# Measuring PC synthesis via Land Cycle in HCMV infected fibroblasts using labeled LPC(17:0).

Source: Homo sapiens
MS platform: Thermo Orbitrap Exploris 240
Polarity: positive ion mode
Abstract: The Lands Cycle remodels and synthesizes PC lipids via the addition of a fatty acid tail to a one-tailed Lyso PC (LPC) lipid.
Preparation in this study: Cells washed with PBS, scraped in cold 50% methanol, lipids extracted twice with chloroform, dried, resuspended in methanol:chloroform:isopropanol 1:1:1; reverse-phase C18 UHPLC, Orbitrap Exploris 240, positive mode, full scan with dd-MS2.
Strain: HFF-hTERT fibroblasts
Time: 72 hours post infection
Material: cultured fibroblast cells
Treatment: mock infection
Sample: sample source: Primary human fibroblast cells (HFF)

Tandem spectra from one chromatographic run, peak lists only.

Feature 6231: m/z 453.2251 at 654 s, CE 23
M/Z	Relative intensity
71.086	6
77.966	5
81.070	9
123.116	6
127.112	9
133.086	6
155.143	6
183.175	6
238.780	5
449.026	5
453.224	100

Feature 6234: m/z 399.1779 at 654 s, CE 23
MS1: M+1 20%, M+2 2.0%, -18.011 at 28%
M/Z	Relative intensity
116.107	1
134.117	1
380.351	1
381.355	1
399.178	100

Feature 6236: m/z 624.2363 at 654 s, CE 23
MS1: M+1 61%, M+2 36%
M/Z	Relative intensity
92.915	77
134.875	79
213.940	100
295.103	97
440.958	81
484.246	80
511.248	83

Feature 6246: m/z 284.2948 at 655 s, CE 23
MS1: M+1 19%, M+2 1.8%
M/Z	Relative intensity
284.295	100

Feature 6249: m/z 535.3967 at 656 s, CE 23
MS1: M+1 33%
M/Z	Relative intensity
95.884	1
96.065	1
252.716	2
281.053	2
299.061	4
503.105	2
535.396	100

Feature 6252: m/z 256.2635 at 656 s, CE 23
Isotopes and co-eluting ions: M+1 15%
M/Z	Relative intensity
256.185	1
256.263	100

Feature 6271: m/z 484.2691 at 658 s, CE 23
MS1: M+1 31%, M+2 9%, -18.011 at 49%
M/Z	Relative intensity
84.057	6
89.060	14
107.967	7
135.977	6
185.013	7
185.057	6
274.925	6
351.675	7
399.177	19
439.325	7
467.358	15
484.274	100

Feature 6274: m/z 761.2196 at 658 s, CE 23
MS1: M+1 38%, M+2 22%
M/Z	Relative intensity
110.914	8
151.042	10
182.836	9
184.073	100
221.085	8
282.051	11
283.050	9
299.063	19
300.061	14
301.060	22
321.385	9
355.071	11
356.072	11
359.029	9
360.032	9
417.037	15
418.037	9
430.089	16
431.088	19
483.516	11
504.112	8
505.106	16
506.109	19
626.872	9

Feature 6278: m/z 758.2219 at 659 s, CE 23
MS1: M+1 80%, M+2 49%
M/Z	Relative intensity
149.045	11
150.018	4
167.056	10
184.073	16
221.072	3
221.085	14
225.043	6
239.095	15
247.929	3
281.051	36
295.103	6
299.062	100
317.961	3
341.019	11
355.070	47
359.028	25
415.037	42
429.089	52
503.107	47
622.792	3
674.033	3
758.222	7

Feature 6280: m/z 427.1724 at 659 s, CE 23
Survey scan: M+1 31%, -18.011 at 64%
M/Z	Relative intensity
51.914	2
81.070	3
140.083	2
169.952	2
427.172	100

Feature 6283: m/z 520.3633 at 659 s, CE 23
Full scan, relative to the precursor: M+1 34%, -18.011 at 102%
M/Z	Relative intensity
74.882	82
78.986	65
120.070	83
121.118	70
156.830	66
173.170	71
221.143	67
264.267	100
320.278	71
455.680	73
461.964	77
513.617	79
517.691	76

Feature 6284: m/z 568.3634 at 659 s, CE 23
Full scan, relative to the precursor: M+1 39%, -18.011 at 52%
M/Z	Relative intensity
78.945	85
95.095	74
130.974	85
177.147	79
182.158	79
247.008	100

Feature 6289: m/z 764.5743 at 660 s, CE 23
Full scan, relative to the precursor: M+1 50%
M/Z	Relative intensity
98.901	5
102.128	100
129.878	5
148.957	5
156.172	5
184.074	6
267.761	5
321.900	5
354.338	4
358.855	5
607.391	18
663.450	23

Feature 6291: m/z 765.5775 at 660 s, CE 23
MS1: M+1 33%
M/Z	Relative intensity
100.943	7
102.128	82
103.131	12
184.073	100
202.089	15
230.845	8
250.150	9
608.398	13
664.459	24

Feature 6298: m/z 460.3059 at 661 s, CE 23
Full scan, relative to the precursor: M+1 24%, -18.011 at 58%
M/Z	Relative intensity
63.933	84
75.003	84
166.187	89
179.794	90
182.890	96
231.129	91
343.077	95
393.932	100

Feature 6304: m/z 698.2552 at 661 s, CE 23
M/Z	Relative intensity
102.128	100
120.090	25
218.049	21
221.084	40
225.044	26
227.946	20
239.096	55
295.103	80
299.062	30
369.123	64
397.331	35
400.462	22
425.364	37
509.457	94
537.491	50

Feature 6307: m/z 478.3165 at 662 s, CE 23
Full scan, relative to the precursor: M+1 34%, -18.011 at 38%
M/Z	Relative intensity
57.077	100
192.154	87
194.901	84
224.857	87

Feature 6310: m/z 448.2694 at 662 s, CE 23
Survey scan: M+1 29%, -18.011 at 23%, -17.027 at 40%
M/Z	Relative intensity
172.817	42
246.910	43
269.895	48
368.205	41
402.712	46
419.038	46
430.149	100

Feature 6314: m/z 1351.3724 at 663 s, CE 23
M/Z	Relative intensity
149.045	26
167.055	16
221.084	56
222.085	11
223.083	8
225.043	23
239.094	37
281.052	27
282.051	10
295.103	18
299.062	50
300.062	15
313.114	8
341.019	16
355.070	100
356.070	32
357.069	17
359.030	28
360.030	9
369.122	9
370.124	7
415.037	14
424.487	8
429.089	62
430.090	28
431.087	19
503.106	15
504.110	8

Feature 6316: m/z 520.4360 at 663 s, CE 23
M/Z	Relative intensity
62.003	96
150.055	98
161.898	77
328.255	91
347.129	100
350.807	92

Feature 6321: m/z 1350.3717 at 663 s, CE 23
M/Z	Relative intensity
149.045	11
167.055	7
221.084	34
225.043	19
239.095	33
281.052	16
295.104	18
299.061	47
313.115	6
341.018	8
355.070	100
355.096	7
359.028	31
369.120	6
415.037	20
429.089	71
489.055	8
503.108	12
544.570	4
1078.828	5

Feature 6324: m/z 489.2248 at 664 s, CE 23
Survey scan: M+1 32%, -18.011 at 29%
M/Z	Relative intensity
56.908	1
58.027	1
83.112	2
134.028	1
156.129	1
196.110	1
358.855	1
377.188	2
433.252	2
444.720	1
489.225	100

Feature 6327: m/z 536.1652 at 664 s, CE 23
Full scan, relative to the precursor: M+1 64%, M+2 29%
M/Z	Relative intensity
193.025	18
207.198	17
281.050	31
284.992	20
299.062	100
359.028	22
415.037	27
503.108	23

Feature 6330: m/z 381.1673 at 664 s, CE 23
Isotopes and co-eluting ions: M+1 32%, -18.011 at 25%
M/Z	Relative intensity
66.064	1
88.985	1
188.799	1
207.200	1
381.167	100

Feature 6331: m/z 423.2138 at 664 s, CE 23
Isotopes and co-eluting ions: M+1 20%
M/Z	Relative intensity
89.060	3
233.806	1
268.146	2
409.292	2
418.931	1
423.214	100

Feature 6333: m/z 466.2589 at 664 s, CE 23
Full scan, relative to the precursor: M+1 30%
M/Z	Relative intensity
198.215	92
302.212	95
419.653	95
445.077	100

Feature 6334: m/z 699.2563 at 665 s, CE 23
M/Z	Relative intensity
83.094	15
102.128	100
113.974	14
117.052	14
198.975	12
202.089	24
240.095	12
397.331	21
425.360	16
433.519	14
506.288	16
509.456	31
537.488	27
545.108	16
651.520	16

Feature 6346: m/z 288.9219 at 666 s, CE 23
M/Z	Relative intensity
60.976	49
61.093	46
74.098	39
90.977	100
165.925	39
220.935	71
224.179	44
227.099	41
239.113	48

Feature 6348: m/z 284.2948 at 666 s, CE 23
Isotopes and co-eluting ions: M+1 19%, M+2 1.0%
M/Z	Relative intensity
284.294	100

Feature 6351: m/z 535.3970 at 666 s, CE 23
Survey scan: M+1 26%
M/Z	Relative intensity
67.097	1
110.970	2
112.078	1
190.919	1
281.051	2
299.062	5
320.399	2
376.205	1
415.035	2
535.397	100

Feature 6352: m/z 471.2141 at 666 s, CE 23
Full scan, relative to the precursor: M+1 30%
M/Z	Relative intensity
85.915	4
88.094	4
150.904	5
237.133	9
332.833	6
405.322	5
407.334	5
471.214	100

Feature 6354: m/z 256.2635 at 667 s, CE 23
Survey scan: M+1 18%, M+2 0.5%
M/Z	Relative intensity
256.263	100

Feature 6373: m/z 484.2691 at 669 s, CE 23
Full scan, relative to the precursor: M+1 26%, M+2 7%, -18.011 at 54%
M/Z	Relative intensity
52.962	8
70.991	7
89.060	18
94.855	7
107.071	6
107.967	8
133.086	10
189.806	7
242.924	7
269.216	8
324.276	7
379.725	7
398.740	7
399.177	19
467.356	21
484.275	100

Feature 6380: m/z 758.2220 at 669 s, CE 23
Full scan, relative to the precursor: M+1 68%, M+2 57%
M/Z	Relative intensity
149.045	12
167.056	10
184.073	10
203.099	4
203.226	4
221.084	19
225.043	6
239.082	4
239.095	21
281.050	34
295.104	9
299.062	100
313.111	3
341.018	8
344.979	5
355.069	43
359.028	36
360.924	3
369.120	4
415.037	39
429.088	58
464.880	3
503.106	55
707.652	4
758.220	5

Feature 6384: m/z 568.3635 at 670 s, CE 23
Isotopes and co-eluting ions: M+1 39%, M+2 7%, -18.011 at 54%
M/Z	Relative intensity
81.944	76
134.994	68
183.910	74
255.725	74
261.846	82
349.307	69
469.986	80
483.274	100

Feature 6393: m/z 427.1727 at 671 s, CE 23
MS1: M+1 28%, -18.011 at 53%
M/Z	Relative intensity
81.070	3
218.225	2
302.064	2
309.271	3
373.040	2
427.173	100

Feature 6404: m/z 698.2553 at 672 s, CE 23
M/Z	Relative intensity
76.906	20
102.128	100
162.960	21
221.085	25
239.095	44
295.102	40
299.061	23
312.717	21
369.122	38
411.287	21
481.428	47
509.456	55
537.487	32

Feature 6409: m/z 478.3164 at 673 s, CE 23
M/Z	Relative intensity
65.016	86
202.951	100
318.857	78
345.792	79
426.474	88
456.263	73

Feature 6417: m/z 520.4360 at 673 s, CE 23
M/Z	Relative intensity
59.529	81
62.690	89
80.745	78
117.068	96
127.659	89
135.499	86
170.483	100
209.691	82
236.482	86
316.518	84
364.374	87

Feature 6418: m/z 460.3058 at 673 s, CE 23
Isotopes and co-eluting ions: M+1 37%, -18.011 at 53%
M/Z	Relative intensity
103.890	84
112.063	85
162.819	78
286.855	81
299.846	96
419.685	100

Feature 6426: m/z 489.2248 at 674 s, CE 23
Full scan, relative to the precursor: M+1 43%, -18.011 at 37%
M/Z	Relative intensity
77.875	1
80.948	1
174.204	1
181.183	1
333.148	1
333.710	1
335.216	1
412.277	1
433.251	2
489.225	100

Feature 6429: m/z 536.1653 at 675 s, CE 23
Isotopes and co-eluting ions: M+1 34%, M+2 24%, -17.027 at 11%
M/Z	Relative intensity
173.963	26
268.798	34
278.183	29
281.050	55
299.062	100
341.016	29
415.037	74
415.706	27
503.106	60

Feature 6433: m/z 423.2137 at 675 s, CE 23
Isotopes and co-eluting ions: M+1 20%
M/Z	Relative intensity
89.060	2
138.129	1
217.225	1
219.993	1
319.879	1
410.009	1
423.214	100

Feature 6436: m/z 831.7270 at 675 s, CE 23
M/Z	Relative intensity
89.968	8
118.065	10
210.245	13
221.085	13
239.095	13
255.231	11
281.052	15
299.062	45
327.240	9
337.277	9
355.045	15
355.070	100
415.037	19
429.088	23
432.426	9
461.784	9
522.459	37
546.460	15
559.469	14
562.492	26
575.505	22
576.508	27

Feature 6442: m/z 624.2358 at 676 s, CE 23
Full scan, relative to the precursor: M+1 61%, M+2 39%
M/Z	Relative intensity
81.996	77
154.140	76
295.103	100
297.828	76
363.716	84

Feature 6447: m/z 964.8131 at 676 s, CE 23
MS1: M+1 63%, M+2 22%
M/Z	Relative intensity
102.128	100

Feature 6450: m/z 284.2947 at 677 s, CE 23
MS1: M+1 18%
M/Z	Relative intensity
284.295	100

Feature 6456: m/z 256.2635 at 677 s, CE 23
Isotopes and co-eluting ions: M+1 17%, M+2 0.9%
M/Z	Relative intensity
256.263	100

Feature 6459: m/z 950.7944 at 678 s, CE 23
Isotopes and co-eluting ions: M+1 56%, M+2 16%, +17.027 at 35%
M/Z	Relative intensity
113.126	100
193.992	70
234.036	76
395.385	85
455.715	81
571.423	77

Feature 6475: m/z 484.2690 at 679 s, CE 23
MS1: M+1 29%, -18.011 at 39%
M/Z	Relative intensity
89.060	8
107.967	10
133.086	13
149.883	7
399.177	21
400.898	7
467.359	10
484.275	100

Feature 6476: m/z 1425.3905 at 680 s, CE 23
M/Z	Relative intensity
149.045	23
163.856	7
220.779	7
221.085	56
222.085	16
225.043	33
239.095	46
281.051	24
295.104	16
299.062	58
300.064	20
301.059	13
355.070	100
356.071	28
357.069	11
359.029	31
360.028	17
387.882	8
415.037	18
429.088	47
430.090	27
431.086	14
503.106	13
579.606	8
619.190	7
662.478	7
682.507	8
1391.978	8
